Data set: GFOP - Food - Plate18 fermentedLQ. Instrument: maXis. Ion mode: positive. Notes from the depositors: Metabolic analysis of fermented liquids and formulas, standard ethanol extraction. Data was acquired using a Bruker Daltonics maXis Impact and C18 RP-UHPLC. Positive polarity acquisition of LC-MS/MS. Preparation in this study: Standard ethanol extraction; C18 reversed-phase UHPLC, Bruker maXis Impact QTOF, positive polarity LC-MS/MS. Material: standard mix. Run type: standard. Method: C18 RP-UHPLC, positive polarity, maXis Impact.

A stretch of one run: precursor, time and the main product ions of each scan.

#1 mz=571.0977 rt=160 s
strong (>30%): 301.0730
medium (5-30%): 293.0145 302.0769
weak (<5%): 294.0161 303.0705

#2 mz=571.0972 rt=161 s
strong (>30%): 301.0733
medium (5-30%): 293.0128 302.0755
weak (<5%): 226.0215 303.0693

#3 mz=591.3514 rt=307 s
strong (>30%): 278.1902
medium (5-30%): 233.1317 279.1940

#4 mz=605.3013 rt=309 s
strong (>30%): 278.1895
medium (5-30%): 117.0709 233.1315 234.1342 279.1931
weak (<5%): 280.1977 350.1018

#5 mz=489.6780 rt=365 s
strong (>30%): 328.1017 342.1173
medium (5-30%): 268.0964 314.0860 319.0979 333.1135 334.1001 343.1202 388.1076 489.6791

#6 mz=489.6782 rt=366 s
strong (>30%): 328.1016 342.1172
medium (5-30%): 268.0965 269.0995 314.0857 319.0975 329.1042 333.1128 343.1213 388.1076

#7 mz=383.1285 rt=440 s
strong (>30%): 121.0285 289.0874 383.1288
medium (5-30%): 122.0291 168.0558 197.0557 213.0544 290.0889 331.2148

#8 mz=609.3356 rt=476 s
strong (>30%): 609.3374
medium (5-30%): 358.1247 374.1212
weak (<5%): 316.1139 607.3177

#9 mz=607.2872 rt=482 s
strong (>30%): 607.2899
medium (5-30%): 358.1289 374.1229
weak (<5%): 316.1144

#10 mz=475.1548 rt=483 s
strong (>30%): 213.0544 289.0862 475.1545
medium (5-30%): 157.0644 214.0580 290.0927 473.3328
weak (<5%): 363.1778

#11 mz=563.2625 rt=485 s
strong (>30%): 563.2599
weak (<5%): 310.3052

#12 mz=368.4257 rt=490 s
strong (>30%): 368.4254
medium (5-30%): 324.3308

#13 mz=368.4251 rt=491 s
strong (>30%): 368.4243
medium (5-30%): 324.3276

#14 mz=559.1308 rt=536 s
strong (>30%): 559.1311
medium (5-30%): 223.0627 224.0645 225.0625 227.0401 299.0639 300.0621 301.0609 357.0667 358.0676

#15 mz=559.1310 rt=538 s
strong (>30%): 559.1328
medium (5-30%): 223.0652 224.0652 225.0539 299.0611 300.0622 301.0597 355.0735 357.0701
weak (<5%): 287.0072

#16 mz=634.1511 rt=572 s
strong (>30%): 634.1508
medium (5-30%): 223.0644 225.0550 299.0617 301.0599 356.0710 357.0658 358.0680
weak (<5%): 302.0598 374.0983

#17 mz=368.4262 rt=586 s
strong (>30%): 368.4255
medium (5-30%): 324.3264

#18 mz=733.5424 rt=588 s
strong (>30%): 733.5443
weak (<5%): 184.0745 425.2108

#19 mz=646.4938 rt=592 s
strong (>30%): 645.4925 646.4958
weak (<5%): 645.3586

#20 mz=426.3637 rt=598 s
strong (>30%): 426.3645
medium (5-30%): 281.1360 365.1957 366.2038

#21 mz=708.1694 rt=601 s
strong (>30%): 708.1688
medium (5-30%): 223.0637 301.0594 357.0667
weak (<5%): 299.0622 355.0709 356.0711 358.0675 361.0290 431.0815

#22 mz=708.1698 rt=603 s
strong (>30%): 708.1703
medium (5-30%): 301.0596 357.0669
weak (<5%): 223.0623 225.0541 355.0720 356.0695 359.0696 361.0274 362.0270

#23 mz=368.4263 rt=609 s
strong (>30%): 284.2958 368.4250
medium (5-30%): 285.2984 366.3722
weak (<5%): 324.3230 325.3289

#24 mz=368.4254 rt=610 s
strong (>30%): 284.2939 368.4260
medium (5-30%): 285.2939 324.3274 366.3814
weak (<5%): 147.1161

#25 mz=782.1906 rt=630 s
strong (>30%): 782.1879
medium (5-30%): 223.0626 299.0641 300.0650 301.0593 355.0701 356.0712 357.0684 358.0702 361.0280

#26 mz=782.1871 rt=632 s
strong (>30%): 782.1874
medium (5-30%): 223.0630 285.0097 286.0087 301.0601 355.0658 356.0685 357.0732 361.0254

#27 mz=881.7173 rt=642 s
strong (>30%): 881.7208
medium (5-30%): 321.2359 583.4631 601.4791
weak (<5%): 307.2629 879.7144

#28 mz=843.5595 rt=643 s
strong (>30%): 843.5565
medium (5-30%): 177.1224 307.2615 425.2112 533.3254 820.5522 841.7119
weak (<5%): 87.0413 475.2913 823.5403

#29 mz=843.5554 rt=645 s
strong (>30%): 843.5551
medium (5-30%): 87.0443 190.9036 307.2634 417.2515 591.3771

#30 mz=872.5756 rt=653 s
strong (>30%): 872.5761
weak (<5%): 87.0441 157.1208 307.2628 417.2418 475.2857 476.2925 591.3572 649.4112 707.4588
